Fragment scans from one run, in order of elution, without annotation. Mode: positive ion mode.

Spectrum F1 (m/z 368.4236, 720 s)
mz,intensity
87.9671,12
91.0514,12
98.0298,10
106.0710,10
107.9692,10
115.0744,11
117.0743,12
144.0914,10
173.1274,11
214.1514,11
221.1310,10
293.1418,11
324.3318,14
368.4235,100

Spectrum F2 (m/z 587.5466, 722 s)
mz,intensity
90.9774,37
121.9908,12
149.0151,12
213.0038,13
216.9230,27
226.9525,13
253.0918,13
254.0446,12
297.1546,15
315.0153,13
338.1179,12
376.2299,13
585.5380,14
587.5473,100

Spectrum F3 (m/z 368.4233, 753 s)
mz,intensity
91.0533,13
124.0899,12
162.0526,12
162.9954,11
165.0755,10
165.0959,11
213.1169,11
213.9128,13
235.0874,12
318.3262,12
324.3259,19
325.3517,14
362.8741,10
368.4242,100

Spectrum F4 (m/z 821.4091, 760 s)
mz,intensity
156.1124,7
158.1243,7
158.1968,9
162.1003,13
163.0983,9
174.9399,7
184.0779,7
185.0793,9
232.9045,7
541.9146,8
685.4355,100
686.4347,58
686.5324,11
759.5116,8

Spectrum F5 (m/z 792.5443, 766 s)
mz,intensity
121.1053,15
124.0857,40
125.0702,42
125.0952,18
127.0836,18
130.0981,45
130.1189,17
132.1008,19
184.0728,100
216.9246,16
352.8939,22
443.8765,16
607.3896,26
663.4552,29

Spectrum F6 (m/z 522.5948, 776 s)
mz,intensity
87.9786,14
90.9783,15
123.1246,14
135.0051,33
159.9647,15
176.0674,19
255.0668,14
263.9628,18
270.2767,22
317.8560,14
327.2239,14
399.2416,13
466.5338,15
522.5895,100

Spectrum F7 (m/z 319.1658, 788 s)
mz,intensity
123.1110,13
180.1711,14
183.0725,13
184.8817,22
189.1252,14
213.1122,31
214.1079,14
216.1313,15
237.1136,31
238.1047,20
241.1552,18
253.1457,13
278.1342,18
319.1633,100

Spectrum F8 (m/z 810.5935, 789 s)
mz,intensity
122.0677,12
133.0371,12
146.9798,12
184.0726,100
198.9632,13
207.2037,12
207.9974,15
218.9166,14
226.9534,24
625.5145,16
627.5296,18
628.5453,14
806.5515,12
808.5849,27

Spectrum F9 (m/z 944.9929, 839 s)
mz,intensity
122.0523,21
136.0600,26
152.0565,26
691.8091,22
703.8557,19
741.9019,19
758.3880,24
764.7792,28
855.1347,29
866.3969,23
868.5807,21
892.6251,21
930.1980,24
944.9926,100

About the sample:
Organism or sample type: Homo sapiens
Instrument: maXis
Preparation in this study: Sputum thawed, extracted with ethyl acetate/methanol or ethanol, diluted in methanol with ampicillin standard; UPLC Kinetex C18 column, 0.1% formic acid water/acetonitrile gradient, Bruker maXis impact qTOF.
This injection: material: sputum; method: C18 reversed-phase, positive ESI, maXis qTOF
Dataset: Cross Sectional CF Sputum Samples
Repository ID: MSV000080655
